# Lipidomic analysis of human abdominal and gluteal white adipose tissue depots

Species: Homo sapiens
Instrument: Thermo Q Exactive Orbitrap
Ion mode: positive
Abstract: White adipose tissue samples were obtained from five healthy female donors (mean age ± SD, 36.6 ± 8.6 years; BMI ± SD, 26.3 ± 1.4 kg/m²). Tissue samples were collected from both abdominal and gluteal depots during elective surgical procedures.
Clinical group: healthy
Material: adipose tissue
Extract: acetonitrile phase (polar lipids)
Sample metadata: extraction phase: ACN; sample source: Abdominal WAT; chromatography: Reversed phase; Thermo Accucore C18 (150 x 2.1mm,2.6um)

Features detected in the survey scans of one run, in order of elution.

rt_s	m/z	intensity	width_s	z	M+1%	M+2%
555	786.6018	7.6e4	22	-	-	-
555	450.3583	5.2e4	19	-	-	-
558	715.5766	3.1e5	19	1	41	-
560	714.5444	3.8e5	30	1	43	-
560	822.6022	3.5e5	16	1	48	-
560	631.4926	1.3e5	19	-	-	-
560	300.2176	8.7e4	377	-	-	-
560	370.2958	7.1e4	230	-	-	-
563	771.5739	5.1e5	16	1	24	-
563	804.5524	4.5e5	38	1	53	-
563	1024.6798	3.5e5	11	-	-	-
563	854.5694	3.4e5	11	1	44	-
563	1067.5047	2.9e5	11	1	65	-
563	719.5714	2.8e5	14	-	-	-
563	989.4885	2.5e5	8	-	-	-
563	1016.5068	2.5e5	14	-	-	-
563	796.6309	2.4e5	19	1	56	-
563	266.1731	2.4e5	19	-	-	-
563	740.5247	2.3e5	24	1	36	-
563	533.4187	2.3e5	11	-	-	-
563	341.3056	2.2e5	102	-	-	-
563	801.5853	2.0e5	14	-	-	-
563	955.7589	1.8e5	22	-	-	-
563	794.5697	1.7e5	35	1	60	-
563	449.3608	1.7e5	11	-	-	-
563	950.8033	1.7e5	14	-	-	-
563	1051.4806	1.6e5	8	-	-	-
563	626.5373	1.2e5	65	-	-	-
563	782.6108	9.9e4	19	-	-	-
563	370.1292	7.4e4	206	-	-	-
563	259.1909	6.4e4	40	-	-	-
566	558.4737	4.7e5	14	1	34	-
566	640.5884	4.3e5	16	1	41	-
566	383.3160	3.2e5	14	-	-	-
566	714.5080	2.2e5	8	-	-	-
566	257.1000	9.9e4	48	-	-	-
566	304.1550	7.9e4	249	-	-	-
566	411.1728	7.8e4	56	-	-	-
566	719.4251	6.8e4	51	-	-	-
566	770.6135	6.6e4	32	-	-	-
566	866.7803	6.4e4	56	-	-	-
566	584.5261	5.7e4	53	-	-	-
566	306.2432	5.6e4	219	-	-	-
569	592.4584	4.9e5	11	-	-	-
569	433.3683	3.6e5	16	-	-	-
569	585.3565	3.3e5	8	-	-	-
569	415.3578	2.2e5	14	-	-	-
569	577.5201	2.0e5	22	-	-	-
569	824.7698	7.9e4	35	-	-	-
569	261.1119	7.6e4	225	-	-	-
569	441.7887	7.6e4	14	-	-	-
571	806.4929	3.7e5	14	1	46	-
571	828.4749	1.6e5	11	-	-	-
571	439.1513	7.3e4	14	-	-	-
571	494.3544	6.0e4	27	-	-	-
574	559.4346	2.7e5	14	-	-	-
574	554.4794	1.8e5	11	-	-	-
574	717.5619	1.2e5	30	-	-	-
574	624.8482	9.0e4	14	-	-	-
574	298.2464	6.8e4	219	-	-	-
574	426.8426	6.1e4	11	-	-	-
577	856.5086	3.7e5	11	1	51	-
577	860.5422	1.5e5	14	-	-	-
577	437.8759	1.1e5	14	-	-	-
577	681.4958	9.2e4	24	-	-	-
577	369.8884	7.6e4	11	-	-	-
577	504.8609	7.5e4	11	-	-	-
577	358.8546	6.8e4	14	-	-	-
577	692.8362	6.0e4	11	-	-	-
580	445.3684	1.8e5	11	-	-	-
580	670.4586	8.5e4	19	-	-	-
580	257.1906	7.2e4	195	-	-	-
580	336.1292	7.2e4	14	-	-	-
580	317.8861	7.0e4	14	-	-	-
582	862.6258	4.5e5	16	-	-	-
582	826.5598	1.6e5	11	-	-	-
582	488.3596	8.8e4	256	-	-	-
585	854.4902	4.2e5	13	1	48	-
585	846.5424	3.8e5	11	-	-	-
585	814.5729	3.2e5	13	-	-	-
585	884.6085	2.0e5	11	-	-	-
585	702.5387	1.6e5	52	-	-	-
585	719.6298	1.5e5	11	-	-	-
585	376.3065	1.1e5	271	-	-	-
585	281.1749	1.0e5	379	-	-	-
585	1141.6859	7.0e4	16	-	-	-
588	805.0540	5.8e5	11	-	-	-
588	889.5296	4.2e5	19	1	63	-
588	898.5543	3.8e5	13	1	59	-
588	603.5352	3.1e5	13	-	-	-
588	739.5973	2.9e5	13	-	-	-
588	769.0536	2.7e5	11	-	-	-
588	771.6208	2.3e5	13	-	-	-
588	828.6154	2.2e5	11	-	-	-
588	922.4785	1.8e5	30	-	-	-
588	924.5015	1.5e5	11	-	-	-
588	252.1892	1.1e5	291	-	-	-
588	287.1490	1.0e5	38	-	-	-
588	341.2326	8.9e4	22	-	-	-
590	703.4937	5.4e5	13	-	-	-
